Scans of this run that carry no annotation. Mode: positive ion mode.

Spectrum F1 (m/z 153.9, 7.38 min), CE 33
    135.9=999
    135.2=282
    125.0=68
    154.0=52

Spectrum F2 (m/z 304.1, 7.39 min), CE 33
    286.9=999
    199.0=156

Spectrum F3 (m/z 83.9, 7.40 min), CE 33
    83.9=999

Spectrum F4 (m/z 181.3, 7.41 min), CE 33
    134.0=999
    133.0=540
    135.1=367
    163.0=160
    162.1=69
    164.1=63
    132.1=56
    136.0=43

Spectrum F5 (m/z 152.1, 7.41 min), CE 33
    135.0=999
    122.9=952
    124.0=199
    134.1=180
    133.1=146
    152.0=140
    124.9=46

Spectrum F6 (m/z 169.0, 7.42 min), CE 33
    141.0=999
    151.0=272
    140.2=118
    151.9=89
    149.9=84

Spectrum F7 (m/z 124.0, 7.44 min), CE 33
    106.9=999
    123.9=745
    67.9=76
    106.0=48

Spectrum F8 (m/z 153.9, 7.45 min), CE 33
    135.8=999
    135.0=159
    124.9=48

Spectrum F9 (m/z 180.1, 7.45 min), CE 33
    133.9=999
    163.0=907
    133.0=804
    135.0=278
    162.0=229
    161.0=169
    131.9=106
    151.1=57
    152.1=52
    136.0=41

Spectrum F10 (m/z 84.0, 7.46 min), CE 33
    83.8=999
    82.8=24

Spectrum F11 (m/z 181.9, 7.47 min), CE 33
    134.0=999
    133.0=474
    135.1=366
    164.0=257
    163.2=84
    136.1=63

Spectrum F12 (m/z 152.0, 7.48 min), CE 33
    123.0=999
    135.1=866
    134.2=231
    124.0=188
    151.9=144
    133.1=140

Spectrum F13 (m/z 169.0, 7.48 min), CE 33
    141.0=999
    150.9=288
    149.9=120
    152.0=90
    140.0=73
    122.0=44

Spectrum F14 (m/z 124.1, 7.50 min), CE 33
    107.0=999
    123.8=706
    106.1=64
    67.8=60

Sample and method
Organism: Nicotiana tabacum
This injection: strain: White Burley; material: leaf; method: LC-MS positive ion mode, Thermo LTQ
Data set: M-CMV infected Nicotiana tabacum
